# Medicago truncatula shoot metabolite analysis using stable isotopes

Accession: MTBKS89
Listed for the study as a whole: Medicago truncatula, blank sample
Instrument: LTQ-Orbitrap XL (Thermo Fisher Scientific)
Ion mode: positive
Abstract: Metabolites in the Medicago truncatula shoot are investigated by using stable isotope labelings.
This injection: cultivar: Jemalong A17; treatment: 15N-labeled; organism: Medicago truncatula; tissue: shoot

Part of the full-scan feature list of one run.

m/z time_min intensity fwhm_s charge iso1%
807.704 48.14 3.4e5 80 - -
638.441 48.14 2.5e5 33 - -
639.437 48.20 6.0e5 33 1 37
691.404 48.20 5.6e5 25 1 39
686.449 48.20 5.1e5 28 1 42
719.545 48.20 3.4e5 33 1 44
808.707 48.20 3.1e5 82 - -
651.412 48.20 2.0e5 28 1 44
633.401 48.20 1.9e5 26 1 41
809.710 48.32 2.4e5 80 1 63
660.425 48.38 1.8e5 23 - -
661.421 48.41 3.2e5 21 1 43
625.614 48.41 1.5e5 78 - -
806.700 48.44 3.3e5 77 - -
805.697 48.44 2.8e5 75 - -
812.659 48.44 2.5e5 73 - -
622.604 48.44 2.4e5 82 - -
804.694 48.44 2.2e5 75 - -
624.610 48.44 2.0e5 80 - -
621.600 48.44 2.0e5 80 - -
810.652 48.44 1.9e5 80 - -
646.287 48.44 1.5e5 12 1 39
651.243 48.44 1.4e5 12 1 44
809.649 48.44 1.3e5 80 - -
811.656 48.46 2.4e5 80 - -
623.607 48.46 2.4e5 78 - -
813.662 48.46 2.2e5 77 1 71
803.690 48.46 1.4e5 80 - -
417.280 48.46 1.3e5 12 1 25
843.488 48.52 2.8e5 12 1 51
838.533 48.52 2.2e5 10 1 46
826.518 48.58 1.2e5 15 1 40
620.597 48.61 1.5e5 82 - -
827.493 48.69 6.8e5 12 1 51
822.538 48.69 3.3e5 12 1 48
787.501 48.69 3.1e5 12 1 50
784.478 48.72 2.3e5 30 - -
785.474 48.75 4.8e5 28 1 47
391.285 48.81 3.9e5 46 1 24
841.473 48.87 1.4e5 13 1 53
327.272 49.17 3.3e5 548 - -
506.255 49.32 6.9e5 10 1 34
534.286 49.32 6.2e5 12 1 36
489.228 49.32 5.9e5 10 1 33
409.275 49.32 5.1e5 14 1 31
511.210 49.32 2.3e5 10 1 31
709.500 49.36 1.7e5 25 1 40
686.522 49.39 2.7e5 27 - -
532.356 49.42 5.7e5 44 - -
504.325 49.42 3.2e5 44 1 31
228.233 49.42 1.8e5 14 1 16
487.298 49.46 2.1e5 42 - -
859.520 49.46 1.2e5 24 1 49
533.360 49.52 1.8e5 46 1 17
717.420 49.52 1.3e5 22 1 44
587.362 49.56 1.5e5 42 - -
124.087 49.59 2.6e5 371 - -
820.522 49.62 4.3e5 14 1 44
803.496 49.62 1.3e5 14 1 43
337.144 49.72 1.3e5 12 - -
651.243 49.75 2.2e5 14 1 37
646.287 49.75 2.1e5 14 1 35
559.518 49.98 1.4e5 107 - -
599.411 49.98 1.2e5 36 1 47
702.215 50.02 4.0e5 26 1 48
766.561 50.02 1.8e5 240 - -
843.488 50.02 1.5e5 38 1 48
740.545 50.02 1.2e5 242 - -
861.535 50.02 1.2e5 30 1 48
537.537 50.05 2.0e5 164 - -
719.464 50.12 1.2e5 164 1 45
715.512 50.19 1.2e5 159 - -
991.562 50.26 2.5e5 21 1 54
986.606 50.29 3.4e5 21 1 53
465.434 50.39 1.8e5 33 1 31
829.509 50.43 2.7e5 23 1 51
824.554 50.43 1.6e5 25 1 49
690.508 50.43 1.5e5 173 - -
943.538 50.53 3.7e5 31 1 77
942.541 50.53 1.3e5 34 - -
985.385 50.53 1.2e5 15 1 56
714.508 50.57 2.6e5 185 - -
970.612 50.64 1.9e5 22 1 55
975.568 50.64 1.9e5 22 1 51
367.264 50.68 1.1e5 12 1 23
681.485 50.84 2.1e5 88 - -
922.293 50.84 1.8e5 165 1 79
728.524 50.84 1.7e5 212 - -
609.287 50.84 1.6e5 20 - -
495.406 50.84 1.3e5 23 1 29
731.436 50.86 1.6e5 19 1 53
664.458 50.86 1.4e5 97 - -
726.480 50.86 1.4e5 17 1 35
517.387 50.86 1.3e5 23 1 30
743.436 50.98 7.2e5 16 1 44
738.480 50.98 5.0e5 16 1 37
721.454 50.98 1.7e5 16 1 44
336.327 51.08 4.8e5 28 1 24
663.455 51.08 2.9e5 97 - -
680.482 51.23 4.8e5 94 - -
763.519 51.23 1.5e5 105 1 49
840.549 51.23 1.1e5 49 1 49
806.543 51.26 1.5e5 19 1 47
709.516 51.37 2.1e5 92 - -
685.437 51.37 2.0e5 73 1 47
353.121 51.37 1.3e5 13 - -
427.246 51.41 2.5e5 13 1 28
450.322 51.41 1.8e5 13 1 29
422.291 51.41 1.5e5 13 1 19
405.264 51.41 1.2e5 13 1 28
263.237 51.48 4.9e5 14 1 18
245.227 51.48 1.7e5 14 1 21
375.269 51.54 4.7e5 12 1 25
783.503 51.54 3.7e5 23 1 52
973.552 51.54 2.1e5 23 1 52
968.596 51.54 2.0e5 21 1 49
778.548 51.58 5.7e5 23 1 49
708.513 51.58 4.3e5 99 - -
599.468 51.58 2.1e5 19 1 38
985.385 51.58 1.2e5 12 1 48
732.564 51.65 6.3e5 28 - -
755.542 51.65 2.6e5 28 1 39
393.280 51.83 3.4e5 11 1 28
366.374 51.87 1.9e5 45 - -
336.327 51.90 6.4e5 17 1 25
376.319 51.90 1.4e5 15 1 22
865.364 51.97 1.5e5 15 1 46
789.515 51.97 1.5e5 45 - -
639.558 52.01 3.2e5 192 - -
930.617 52.01 1.7e5 24 1 48
935.572 52.01 1.6e5 24 1 48
280.264 52.12 3.3e5 18 1 19
885.333 52.12 2.4e5 13 1 53
880.377 52.12 1.1e5 15 1 41
427.246 52.15 2.2e5 13 1 28
450.322 52.15 1.4e5 13 1 30
679.550 52.19 4.4e5 45 1 44
675.598 52.19 1.5e5 128 1 20
640.561 52.23 1.3e5 202 - -
674.595 52.34 3.6e5 149 - -
1002.805 52.46 1.7e5 37 - -
1007.760 52.46 1.6e5 44 - -
1003.808 52.50 2.0e5 40 1 95
1008.764 52.50 1.8e5 42 - -
1001.802 52.50 1.4e5 40 - -
1006.757 52.50 1.3e5 40 - -
684.205 52.50 1.3e5 72 1 41
1009.767 52.54 1.9e5 42 1 89
689.534 52.54 1.7e5 26 1 43
827.493 52.58 6.0e5 19 1 50
822.538 52.58 4.5e5 19 1 48
554.177 52.66 5.6e5 10 1 27
371.102 52.66 2.3e5 12 1 25
924.277 52.66 1.4e5 66 1 67
956.633 52.66 1.4e5 24 1 52
352.322 52.89 4.8e5 23 1 24
374.304 52.89 2.6e5 20 1 22
397.380 52.93 1.1e5 20 1 22
755.542 53.03 5.0e5 35 1 47
754.546 53.03 2.2e5 35 - -
571.507 53.03 1.2e5 29 1 36
1466.117 53.07 1.2e5 22 1 73
827.493 53.18 2.8e5 18 1 46
617.422 53.29 1.7e5 16 1 52
615.500 53.33 2.4e5 27 1 42
600.414 53.33 2.3e5 18 1 17
282.222 53.33 2.3e5 11 1 21
639.403 53.33 1.2e5 13 1 41
956.632 53.37 7.8e5 27 1 57
961.588 53.40 7.0e5 27 1 58
610.186 53.52 2.9e5 47 - -
824.554 53.55 5.1e5 16 1 49
829.509 53.59 5.6e5 16 1 44
793.445 53.71 1.2e5 105 - -
679.550 53.75 2.9e5 27 1 41
599.411 53.82 6.2e5 33 - -
792.444 53.82 2.3e5 100 - -
1146.329 53.82 1.1e5 74 1 96
463.379 53.82 1.1e5 20 1 34
827.494 53.86 4.8e5 15 1 47
822.538 53.86 1.4e5 14 1 46
335.259 54.12 1.3e5 35 1 25
775.537 54.15 2.1e5 35 1 51
595.473 54.25 1.1e5 31 1 40
813.493 54.39 1.6e5 51 - -
256.264 54.68 6.3e5 16 1 20
674.595 54.95 2.1e5 148 - -
987.604 54.95 1.3e5 20 1 48
982.649 54.95 1.2e5 22 1 61
806.543 55.01 6.1e5 25 1 51
789.517 55.01 1.7e5 25 1 47
265.253 55.10 1.2e5 17 1 17
679.550 55.17 4.6e5 51 1 43
282.274 55.17 1.2e5 15 - -
282.286 55.17 1.2e5 13 - -
797.399 55.20 2.2e5 33 1 49
371.102 55.35 1.1e5 14 1 21
792.444 55.42 4.1e5 139 1 55
930.617 55.46 1.2e5 24 1 51
935.572 55.46 1.2e5 24 1 62
